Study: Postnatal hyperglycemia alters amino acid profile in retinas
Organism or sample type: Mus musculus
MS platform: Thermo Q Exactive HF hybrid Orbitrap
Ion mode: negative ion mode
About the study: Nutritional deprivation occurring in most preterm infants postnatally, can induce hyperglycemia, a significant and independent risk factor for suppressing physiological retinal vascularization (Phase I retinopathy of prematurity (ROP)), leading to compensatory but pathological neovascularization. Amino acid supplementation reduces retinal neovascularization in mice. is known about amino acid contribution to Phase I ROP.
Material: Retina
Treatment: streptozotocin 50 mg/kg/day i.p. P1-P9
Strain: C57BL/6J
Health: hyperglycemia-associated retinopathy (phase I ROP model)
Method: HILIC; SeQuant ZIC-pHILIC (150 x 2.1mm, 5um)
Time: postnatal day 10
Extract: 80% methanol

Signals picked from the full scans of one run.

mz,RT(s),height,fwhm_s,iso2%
94.996,1281,2.6e4,10,-
346.845,1285,1.9e4,184,-
252.892,1294,1.7e4,158,-
94.996,1298,2.5e4,35,-
93.018,1301,4.4e4,15,-
194.939,1301,1.9e4,102,-
106.040,1303,5.9e4,6,-
93.018,1306,4.1e4,6,-
91.039,1307,2.1e4,13,-
91.039,1316,2.0e4,17,-
93.018,1319,5.0e4,14,-
94.997,1321,2.1e4,12,-
91.006,1323,1.6e4,11,-
256.890,1324,2.9e4,174,-
98.966,1326,2.4e4,131,-
322.862,1326,1.8e4,166,-
93.018,1327,4.7e4,12,-
134.960,1330,3.2e4,532,-
94.962,1332,2.5e4,18,-
94.996,1335,2.5e4,10,-
180.957,1339,1.8e4,222,-
96.976,1341,7.6e4,102,-
93.018,1344,4.3e4,8,-
94.963,1345,2.7e4,29,-
328.925,1349,2.9e4,166,-
91.005,1352,1.8e4,17,-
92.024,1355,3.0e4,46,-
91.039,1356,1.8e4,18,-
94.996,1357,2.5e4,19,-
94.996,1362,2.3e4,15,-
93.018,1363,4.7e4,18,-
106.040,1364,8.4e4,6,-
91.039,1364,2.1e4,12,-
107.035,1364,1.9e4,10,-
172.969,1367,3.4e4,224,-
250.947,1368,2.9e4,173,-
93.018,1370,4.5e4,12,-
92.024,1370,2.7e4,14,-
254.919,1371,2.5e4,184,-
106.040,1373,4.8e4,11,-
92.024,1377,3.0e4,6,-
224.906,1378,2.3e4,225,-
91.039,1378,2.2e4,13,-
262.907,1379,1.1e5,221,-
194.951,1379,1.9e4,187,-
235.904,1381,3.6e4,203,-
94.963,1381,2.4e4,10,-
94.996,1382,2.5e4,10,-
306.897,1382,1.8e4,212,-
94.996,1386,2.3e4,14,-
146.965,1389,9.1e4,167,-
246.929,1389,1.6e4,214,-
91.039,1392,2.1e4,15,-
255.900,1393,3.9e4,169,-
308.883,1393,3.2e4,66,-
94.963,1393,2.3e4,28,-
328.879,1395,8.9e4,212,-
94.996,1395,2.2e4,8,-
91.036,1398,1.9e4,21,-
341.869,1400,3.0e4,65,-
288.887,1402,4.7e4,120,-
93.018,1403,4.4e4,14,-
94.996,1403,2.3e4,17,-
368.872,1407,2.1e4,75,-
91.038,1409,1.9e4,18,-
200.897,1414,1.6e4,25,-
94.963,1416,2.6e4,18,-
156.907,1417,1.2e5,26,32
160.909,1418,3.9e4,22,-
93.018,1421,5.0e4,17,-
96.976,1427,6.3e4,84,-
394.851,1427,6.2e4,82,-
106.040,1428,5.5e4,8,-
308.889,1428,2.0e4,62,-
93.018,1431,5.0e4,10,-
244.905,1431,2.1e4,94,-
368.872,1432,1.6e4,18,-
91.039,1434,2.7e4,15,-
414.847,1434,1.9e4,48,-
434.843,1435,4.2e4,62,-
238.913,1435,3.6e4,68,-
361.865,1435,2.8e4,61,-
291.895,1436,1.1e5,60,-
264.899,1436,1.8e4,158,-
258.909,1438,3.7e4,58,-
436.844,1438,1.6e4,60,-
94.996,1439,2.3e4,18,-
467.829,1439,1.7e4,29,-
344.877,1440,1.1e5,31,-
500.815,1440,3.2e4,55,-
333.886,1440,1.9e4,36,-
311.891,1442,8.4e4,51,-
364.873,1442,8.2e4,28,-
450.842,1442,5.8e4,24,-
376.865,1442,2.0e4,18,-
370.872,1442,1.9e4,68,-
353.888,1442,1.9e4,22,-
397.859,1443,7.3e4,22,-
417.855,1443,6.3e4,22,-
523.820,1443,3.2e4,18,-
